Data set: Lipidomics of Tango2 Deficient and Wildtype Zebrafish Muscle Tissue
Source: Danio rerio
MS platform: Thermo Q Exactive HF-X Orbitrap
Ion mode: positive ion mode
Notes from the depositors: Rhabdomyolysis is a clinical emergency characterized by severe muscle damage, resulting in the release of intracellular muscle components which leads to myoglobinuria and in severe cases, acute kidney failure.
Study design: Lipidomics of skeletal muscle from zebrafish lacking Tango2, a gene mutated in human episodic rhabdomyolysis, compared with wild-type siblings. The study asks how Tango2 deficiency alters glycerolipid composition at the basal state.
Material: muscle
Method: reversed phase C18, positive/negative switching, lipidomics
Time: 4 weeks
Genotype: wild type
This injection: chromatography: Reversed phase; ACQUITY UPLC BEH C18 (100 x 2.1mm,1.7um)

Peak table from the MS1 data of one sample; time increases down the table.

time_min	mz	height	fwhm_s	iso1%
15.17	1054.8788	1.0e7	8	53
15.17	1748.5675	9.7e6	11	75
15.17	945.7848	8.7e6	12	-
15.17	1203.3380	4.9e6	19	-
15.17	667.5662	4.3e6	5	-
15.20	923.7471	2.4e7	17	72
15.20	866.7966	1.7e7	15	-
15.20	932.8276	1.3e7	7	51
15.20	867.7829	1.1e7	9	54
15.20	1774.5856	6.1e6	5	-
15.20	1766.5462	5.9e6	12	92
15.22	1761.5873	2.7e7	12	151
15.22	1787.6021	1.5e7	7	111
15.22	899.7382	7.7e6	13	-
15.22	1740.5296	6.3e6	11	147
15.24	897.7309	2.6e7	13	-
15.24	265.2527	8.9e6	11	-
15.24	247.2423	4.1e6	8	-
15.24	256.2635	2.8e6	37	-
15.26	1709.5568	6.0e7	8	116
15.26	1735.5711	4.8e7	9	122
15.26	833.7591	2.4e7	7	-
15.26	218.8544	2.3e7	8	-
15.26	871.7164	1.9e7	8	54
15.26	839.7665	1.4e7	5	59
15.26	907.8254	8.3e6	16	-
15.28	1683.5406	3.8e7	7	135
15.28	1657.5273	2.2e7	7	122
15.28	1715.5158	8.6e6	8	-
15.28	925.7537	5.5e6	15	-
15.31	218.8592	1.8e7	20	-
15.31	898.7349	1.6e7	15	-
15.31	1789.6090	9.1e6	11	-
15.31	1742.5387	6.1e6	21	-
15.33	906.8332	3.5e7	17	-
15.33	1698.5526	1.8e7	12	53
15.33	829.7261	1.6e7	8	63
15.33	1017.8707	1.1e7	7	-
15.33	845.7011	8.3e6	5	-
15.33	1672.5325	8.0e6	9	110
15.33	582.5437	7.9e6	5	-
15.33	668.6177	4.2e6	35	-
15.35	627.5353	6.5e7	11	46
15.35	911.8059	6.2e7	9	-
15.35	655.5665	5.7e7	11	47
15.35	933.7878	3.6e7	11	69
15.35	1723.5759	1.2e7	8	146
15.35	1749.5856	1.0e7	8	127
15.35	1697.5514	9.8e6	11	-
15.35	820.7376	4.5e6	17	-
15.35	931.7773	3.7e6	8	-
15.37	1030.8802	4.4e7	9	83
15.37	705.5819	1.1e7	7	56
15.37	949.7614	8.2e6	11	72
15.37	327.2894	4.7e6	12	-
15.37	1802.6157	3.6e6	7	-
15.37	1068.8923	3.5e6	9	-
15.40	961.8188	2.1e7	9	64
15.40	1712.5703	2.1e7	19	56
15.40	571.4721	1.6e7	16	-
15.40	983.8047	1.3e7	8	83
15.40	1016.8649	1.0e7	24	-
15.40	1775.6008	8.6e6	11	100
15.40	1687.5578	7.5e6	15	-
15.40	545.4568	6.5e6	9	-
15.40	1661.5177	6.4e6	9	153
15.40	1729.5373	4.5e6	7	-
15.40	677.5497	4.4e6	7	-
15.40	1755.5444	4.1e6	8	-
15.42	937.8220	4.6e7	16	-
15.42	597.4879	3.2e7	15	41
15.42	651.5351	2.7e7	8	-
15.42	959.8026	2.2e7	15	63
15.42	1738.5872	1.6e7	19	66
15.42	623.5042	1.3e7	20	43
15.42	679.5665	1.2e7	9	37
15.42	987.8355	1.2e7	12	-
15.42	957.7888	1.2e7	5	59
15.42	1054.8806	8.2e6	7	79
15.42	1056.8976	8.1e6	13	86
15.42	1009.8217	8.1e6	9	58
15.42	975.7770	6.2e6	8	-
15.42	562.4918	5.0e6	16	-
15.42	1753.5939	4.5e6	15	-
15.42	855.7856	4.0e6	9	-
15.42	647.5029	4.0e6	11	-
15.42	934.8774	3.3e6	8	-
15.42	815.6715	3.2e6	9	-
15.44	897.7770	3.4e7	17	-
15.44	911.7471	2.6e7	12	67
15.44	1790.6155	4.6e6	24	-
15.44	1769.5629	4.1e6	11	-
15.46	885.7319	2.7e7	11	61
15.46	615.5352	2.2e7	15	-
15.46	946.8435	1.5e7	11	58
15.46	958.8450	1.4e7	23	-
15.46	920.8297	1.3e7	11	59
15.46	681.5808	1.0e7	13	55
15.46	1716.5259	6.4e6	9	117
15.46	1743.5437	6.1e6	9	-
